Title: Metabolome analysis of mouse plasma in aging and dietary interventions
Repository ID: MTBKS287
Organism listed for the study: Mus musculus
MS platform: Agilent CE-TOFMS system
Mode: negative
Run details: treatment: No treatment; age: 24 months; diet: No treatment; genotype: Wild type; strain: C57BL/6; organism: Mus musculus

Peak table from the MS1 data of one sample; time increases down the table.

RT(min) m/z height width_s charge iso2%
13.27 682.018 2.1e3 33 - -
13.28 120.780 3.0e3 5 - -
13.28 92.398 2.0e3 7 - -
13.30 61.246 2.2e3 4 - -
13.30 61.565 1.8e3 7 - -
13.31 120.422 4.6e3 9 - -
13.31 92.427 1.8e3 3 - -
13.31 180.088 1.6e3 309 - -
13.31 124.035 1.5e3 5 - -
13.32 92.594 1.4e3 6 - -
13.35 120.512 4.3e3 7 - -
13.35 134.044 2.4e3 44 - -
13.35 103.009 2.2e3 5 - -
13.35 155.000 1.6e3 9 - -
13.35 121.870 1.5e3 5 - -
13.36 60.809 3.0e3 5 - -
13.36 137.044 1.8e3 19 - -
13.37 59.825 9.7e3 7 - -
13.37 123.990 2.0e3 11 - -
13.38 61.209 2.4e3 6 - -
13.38 61.227 2.3e3 6 - -
13.39 60.773 3.1e3 6 - -
13.39 194.989 1.5e3 12 - -
13.39 121.959 1.5e3 9 - -
13.40 60.149 7.8e3 6 - -
13.40 118.351 2.1e3 7 - -
13.40 61.382 2.0e3 7 - -
13.41 121.760 1.6e3 5 - -
13.42 61.574 1.8e3 13 - -
13.42 124.995 1.8e3 7 - -
13.43 60.583 3.8e3 6 - -
13.45 119.823 9.4e3 3 - -
13.45 60.556 4.2e3 7 - -
13.45 118.922 1.9e3 4 - -
13.45 121.588 1.8e3 3 - -
13.46 59.892 8.8e3 6 - -
13.46 60.167 7.1e3 5 - -
13.46 118.972 1.9e3 3 - -
13.48 60.352 5.2e3 5 - -
13.48 121.215 2.5e3 3 - -
13.49 60.185 7.3e3 34 - -
13.49 60.796 3.0e3 7 - -
13.49 118.073 2.1e3 5 - -
13.49 118.718 1.8e3 10 - -
13.49 61.665 1.6e3 5 - -
13.49 96.974 1.5e3 12 - -
13.50 118.528 2.0e3 5 - -
13.51 58.942 4.9e3 21 - -
13.52 60.149 8.7e3 7 - -
13.53 144.991 1.6e3 33 - -
13.53 124.039 1.6e3 7 - -
13.53 121.818 1.4e3 7 - -
13.55 60.655 3.4e3 4 - -
13.55 61.164 2.5e3 13 - -
13.55 118.616 2.0e3 9 - -
13.55 155.005 1.4e3 23 - -
13.56 120.780 3.3e3 5 - -
13.57 60.746 3.1e3 5 - -
13.57 121.671 1.7e3 5 - -
13.57 121.638 1.6e3 4 - -
13.58 59.766 1.2e4 6 - -
13.58 106.019 1.8e3 5 - -
13.59 60.348 5.0e3 5 - -
13.59 61.209 2.3e3 5 - -
13.59 123.987 2.1e3 5 - -
13.60 92.192 3.6e3 9 - -
13.60 96.970 1.7e3 9 - -
13.62 120.269 6.0e3 15 - -
13.62 92.342 2.5e3 11 - -
13.62 61.501 1.9e3 12 - -
13.62 61.541 1.9e3 5 - -
13.62 194.984 1.7e3 19 - -
13.62 106.022 1.7e3 16 - -
13.62 121.844 1.5e3 6 - -
13.63 58.683 4.3e3 6 - -
13.63 123.990 2.0e3 4 - -
13.65 61.127 2.7e3 5 - -
13.67 60.167 7.3e3 13 - -
13.67 60.479 4.4e3 5 - -
13.67 118.534 2.1e3 11 - -
13.67 696.034 1.5e3 8 - -
13.68 92.426 1.8e3 8 - -
13.68 118.883 1.8e3 9 - -
13.68 121.869 1.5e3 4 - -
13.69 121.176 2.7e3 7 - -
13.69 61.400 2.0e3 11 - -
13.70 60.737 3.2e3 8 - -
13.70 121.831 1.5e3 5 - -
13.70 62.095 1.4e3 5 - -
13.71 58.696 4.1e3 4 - -
13.71 92.292 2.8e3 10 - -
13.71 118.503 2.0e3 4 - -
13.71 96.974 1.5e3 8 - -
13.73 60.714 3.3e3 3 - -
13.73 194.989 1.6e3 6 - -
13.75 92.134 8.3e3 15 - -
13.75 60.379 5.0e3 5 - -
13.75 92.315 2.5e3 27 - -
13.76 120.275 6.2e3 5 - -
13.76 123.994 2.1e3 5 - -
13.76 61.355 2.1e3 9 - -
13.76 118.325 2.0e3 5 - -
13.77 59.788 1.1e4 5 - -
13.77 92.163 4.2e3 5 - -
13.77 123.991 2.1e3 7 - -
13.78 121.741 1.5e3 5 - -
13.78 121.876 1.4e3 5 - -
13.79 118.635 1.9e3 7 - -
13.80 118.667 1.9e3 11 - -
13.80 118.743 1.8e3 7 - -
13.82 60.167 7.1e3 4 - -
13.82 120.211 6.6e3 6 - -
13.82 120.613 4.0e3 5 - -
13.82 61.309 2.3e3 6 - -
13.82 118.787 1.8e3 5 - -
13.82 121.965 1.4e3 5 - -
13.84 137.048 1.5e3 11 - -
13.85 58.972 4.9e3 3 - -
13.85 58.942 4.7e3 5 - -
13.85 58.590 3.6e3 7 - -
13.86 59.941 7.9e3 7 - -
13.86 121.523 1.9e3 5 - -
13.87 60.460 4.4e3 7 - -
13.87 199.967 1.8e3 3 - -
13.88 59.824 9.7e3 6 - -
13.88 120.174 8.2e3 12 - -
13.88 124.040 1.6e3 7 - -
13.89 61.400 2.1e3 7 - -
13.89 666.025 1.4e3 113 - -
13.90 103.006 1.7e3 106 - -
13.90 144.996 1.4e3 12 - -
13.91 120.537 4.2e3 3 - -
13.92 58.866 4.1e3 5 - -
13.92 118.363 2.3e3 6 - -
13.94 229.012 6.3e3 3 - -
13.94 60.302 5.5e3 6 - -
13.94 58.888 4.3e3 7 - -
13.94 121.568 1.7e3 5 - -
13.95 101.026 2.5e3 5 - -
13.95 118.667 1.8e3 5 - -
13.96 59.923 7.9e3 6 - -
13.96 120.876 2.8e3 5 - -
13.97 58.968 4.5e3 6 - -
13.97 73.030 1.6e3 55 - -
13.97 61.766 1.5e3 5 - -
13.98 60.909 2.7e3 9 - -
13.98 118.763 1.9e3 4 - -
13.99 186.041 2.9e3 13 - -
13.99 121.138 2.8e3 4 - -
13.99 121.497 1.8e3 5 - -
14.00 710.050 5.4e3 15 - -
14.00 92.303 2.7e3 7 - -
14.01 187.040 1.0e4 11 - -
14.01 91.032 3.4e3 9 - -
14.01 121.869 1.5e3 5 - -
14.02 135.028 3.2e3 6 - -
14.04 60.239 6.0e3 5 - -
14.05 61.610 1.6e3 7 - -
14.06 60.167 6.8e3 3 - -
14.06 120.473 4.4e3 6 - -
14.07 119.969 7.1e3 7 - -
14.07 121.177 2.6e3 5 - -
14.09 61.409 2.0e3 6 - -
14.10 120.192 8.2e3 5 - -
14.11 60.537 3.9e3 5 - -
14.11 61.592 1.7e3 7 - -
14.11 118.744 1.6e3 7 - -
14.12 61.113 2.9e3 9 - -
14.12 118.288 2.1e3 5 - -
14.14 92.133 8.0e3 4 - -
14.14 92.163 4.3e3 4 - -
14.14 60.619 3.7e3 5 - -
14.14 92.192 3.7e3 9 - -
14.14 121.741 1.6e3 6 - -
14.15 61.546 1.8e3 6 - -
14.16 121.202 2.6e3 5 - -
14.16 118.693 2.0e3 8 - -
14.17 120.371 5.0e3 7 - -
14.17 121.279 2.3e3 14 - -
14.17 61.834 1.5e3 4 - -
14.18 122.042 2.8e3 8 - -
14.18 117.979 1.7e3 6 - -
14.19 59.915 8.2e3 9 - -
14.19 61.227 2.2e3 7 - -
14.20 58.901 4.3e3 10 - -
14.20 118.535 2.0e3 5 - -
14.21 60.208 6.6e3 8 - -
14.21 121.414 2.2e3 7 - -
14.21 92.510 1.6e3 5 - -
14.21 121.805 1.5e3 8 - -
14.21 92.549 1.5e3 7 - -
14.22 60.149 7.6e3 7 - -
14.22 61.332 2.1e3 7 - -
14.24 134.044 2.5e3 55 - -
14.24 62.029 2.4e3 15 - -
14.24 121.254 2.4e3 7 - -
14.25 120.742 3.0e3 9 - -
14.25 61.483 1.8e3 5 - -
14.26 121.375 2.2e3 11 - -
14.26 77.024 1.9e3 11 - -
14.26 137.044 1.7e3 32 - -
14.27 92.493 1.7e3 7 - -
14.28 58.776 4.3e3 5 - -
14.28 121.555 1.8e3 7 - -
14.28 96.970 1.5e3 7 - -
14.29 118.477 2.1e3 7 - -
14.30 92.543 1.7e3 7 - -
14.31 119.772 1.1e4 3 - -
14.31 121.228 2.4e3 9 - -
14.33 92.192 3.7e3 7 - -
14.33 155.000 1.5e3 15 - -
14.34 60.185 7.1e3 46 - -
14.34 61.228 2.5e3 5 - -
14.34 121.972 1.5e3 5 - -
14.35 123.990 2.1e3 7 - -
14.35 121.812 1.6e3 7 - -
14.35 144.992 1.5e3 9 - -
14.36 60.384 4.9e3 7 - -
14.36 61.327 2.2e3 7 - -
14.37 118.091 2.1e3 7 - -
14.37 118.047 2.0e3 8 - -
14.37 96.974 1.6e3 16 - -
14.37 155.005 1.4e3 19 - -
14.38 121.638 1.7e3 6 - -
14.40 120.831 3.1e3 7 - -
14.40 121.138 3.0e3 5 - -
14.40 118.011 2.0e3 5 - -
14.40 682.024 1.7e3 16 - -
14.41 60.089 1.1e4 11 - -
14.41 61.364 2.1e3 5 - -
14.43 58.834 4.3e3 5 - -
14.43 118.534 2.0e3 6 - -
14.44 118.174 2.1e3 4 - -
14.44 121.516 1.9e3 5 - -
14.44 61.596 1.6e3 3 - -
14.44 124.040 1.6e3 9 - -
14.45 92.134 8.0e3 15 - -
14.45 92.163 4.5e3 11 - -
14.45 118.281 2.2e3 3 - -
14.46 58.968 4.5e3 9 - -
14.46 120.723 3.5e3 6 - -
14.46 118.909 1.7e3 5 - -
14.46 696.024 1.4e3 7 - -
14.47 60.682 3.6e3 3 - -
14.47 61.720 1.6e3 9 - -
14.48 58.942 4.8e3 3 - -
14.48 92.192 3.7e3 5 - -
14.48 123.994 1.9e3 7 - -
14.49 60.167 7.2e3 11 - -
14.49 61.341 2.1e3 9 - -
14.49 121.792 1.5e3 7 - -
14.50 60.809 2.9e3 7 - -
14.50 121.754 1.6e3 8 - -
14.51 59.919 8.4e3 7 - -
14.51 60.964 2.7e3 9 - -
14.53 75.981 1.9e3 22 - -
14.54 59.810 1.1e4 6 - -
14.54 60.248 6.1e3 5 - -
14.55 92.549 1.5e3 3 - -
14.56 118.743 1.8e3 7 - -
14.56 92.504 1.6e3 5 - -
14.56 61.747 1.5e3 7 - -
14.57 118.445 2.1e3 5 - -
14.57 144.997 1.5e3 15 - -
14.58 121.138 3.0e3 8 - -
14.58 61.209 2.5e3 9 - -
14.59 59.941 7.8e3 6 - -
14.59 118.693 1.8e3 7 - -
14.60 61.469 1.9e3 5 - -
14.61 60.601 3.7e3 5 - -
14.61 62.028 2.6e3 17 - -
14.63 119.798 1.0e4 7 - -
14.63 120.174 8.0e3 5 - -
14.63 61.711 1.8e3 5 - -
14.64 118.111 2.1e3 9 - -
14.65 120.620 3.7e3 7 - -
14.65 77.994 3.1e3 393 - -
14.65 124.039 1.6e3 7 - -
14.66 60.818 2.8e3 5 - -
14.66 123.990 1.8e3 10 - -
14.67 118.465 2.0e3 7 - -
14.67 696.034 1.5e3 6 - -
14.68 58.701 4.2e3 5 - -
14.68 60.633 3.7e3 5 - -
14.68 61.811 1.5e3 9 - -
14.69 60.864 2.8e3 7 - -
14.69 118.883 1.8e3 9 - -
14.69 61.720 1.6e3 5 - -
14.70 118.338 2.2e3 5 - -
14.71 115.039 2.9e3 11 - -
14.71 118.111 2.1e3 9 - -
14.74 119.766 1.0e4 4 - -
14.74 61.857 1.5e3 3 - -
14.74 61.939 1.5e3 4 - -
14.75 120.614 3.8e3 5 - -
14.76 118.515 2.1e3 6 - -
14.76 118.870 1.9e3 6 - -
14.76 62.091 1.5e3 9 - -
14.77 118.420 2.0e3 5 - -
14.78 121.535 1.9e3 8 - -
14.78 118.985 1.8e3 6 - -
14.79 60.655 3.6e3 5 - -
14.79 118.313 2.2e3 9 - -
14.79 61.528 1.8e3 5 - -
14.79 106.022 1.8e3 63 - -
14.80 61.916 1.4e3 3 - -
14.84 58.763 4.2e3 7 - -
14.84 118.617 1.9e3 9 - -
14.84 121.548 1.9e3 10 - -
14.84 137.044 1.7e3 36 - -
14.86 61.091 3.5e3 29 - -
14.86 89.025 2.5e3 13 - -
14.87 124.040 1.4e3 6 - -
14.88 60.167 7.3e3 32 - -
14.89 92.148 7.7e3 8 - -
14.92 121.395 2.2e3 7 - -
14.92 121.523 1.9e3 7 - -
14.92 118.883 1.6e3 5 - -
14.95 61.391 2.0e3 8 - -
14.96 58.839 4.3e3 9 - -
14.97 155.006 2.8e3 16 - -
14.97 118.820 1.6e3 5 - -
14.97 194.984 1.6e3 19 - -
14.98 61.241 2.3e3 3 - -
14.99 194.989 1.6e3 9 - -
15.02 92.215 3.9e3 9 - -
15.02 61.091 3.3e3 8 - -
15.03 59.892 8.5e3 5 - -
15.03 60.149 7.7e3 4 - -
15.03 119.956 7.6e3 5 - -
15.03 120.244 6.3e3 5 - -
15.03 682.023 2.1e3 41 - -
15.04 61.109 2.8e3 9 - -
15.07 120.174 8.3e3 5 - -
15.07 119.989 6.9e3 9 - -
15.07 120.985 2.6e3 6 - -
15.07 118.477 2.2e3 3 - -
15.07 121.382 2.1e3 8 - -
15.08 120.276 5.9e3 12 - -
15.08 118.452 2.1e3 6 - -
15.08 96.970 1.5e3 3 - -
15.09 118.326 2.2e3 3 - -
15.09 144.992 1.8e3 30 - -
15.10 92.148 7.8e3 7 - -
15.10 118.149 2.3e3 5 - -
15.10 118.965 1.8e3 5 - -
15.10 61.460 1.8e3 6 - -
15.10 155.000 1.5e3 4 - -
15.12 59.960 7.5e3 7 - -
15.12 124.036 1.6e3 5 - -
15.13 60.456 4.2e3 5 - -
15.13 92.192 3.6e3 12 - -
15.14 120.339 5.2e3 4 - -
15.14 103.041 4.4e3 10 - -
15.14 58.804 4.3e3 7 - -
15.14 58.714 4.2e3 7 - -
15.15 61.775 1.5e3 12 - -
15.16 92.214 3.5e3 9 - -
15.16 60.683 3.4e3 9 - -
15.17 120.665 3.4e3 5 - -
15.17 118.294 2.2e3 5 - -
15.17 118.680 1.9e3 7 - -
15.18 118.338 2.1e3 7 - -
15.18 118.832 1.8e3 3 - -
15.19 58.777 4.5e3 7 - -
15.19 61.546 1.8e3 6 - -
15.22 60.574 3.9e3 13 - -
15.22 123.990 2.0e3 5 - -
15.22 194.989 1.5e3 6 - -
15.23 696.028 1.5e3 39 - -
15.24 59.892 8.4e3 4 - -
15.24 121.497 1.9e3 5 - -
15.24 96.974 1.7e3 29 - -
15.24 106.022 1.6e3 9 - -
15.24 155.001 1.5e3 4 - -
15.26 120.639 3.6e3 5 - -
15.26 118.528 2.0e3 8 - -
15.27 59.924 8.3e3 4 - -
15.27 58.554 3.3e3 5 - -
15.29 60.149 7.5e3 9 - -
15.29 120.525 3.9e3 4 - -
15.29 121.138 2.9e3 5 - -
15.29 118.693 1.9e3 3 - -
15.30 121.703 1.7e3 5 - -
15.30 144.997 1.5e3 9 - -
15.30 61.894 1.5e3 9 - -
15.32 92.134 8.3e3 19 - -
15.32 194.984 1.7e3 9 - -
15.33 61.702 1.6e3 5 - -
15.34 60.122 9.0e3 7 - -
15.34 60.185 6.9e3 7 - -
15.35 58.852 4.5e3 3 - -
15.36 92.292 2.5e3 7 - -
15.36 118.972 1.9e3 7 - -
15.36 118.794 1.8e3 5 - -
15.36 61.656 1.7e3 4 - -
15.36 61.697 1.6e3 7 - -
15.36 103.006 1.5e3 25 - -
15.36 61.812 1.5e3 4 - -
15.37 61.482 1.9e3 3 - -
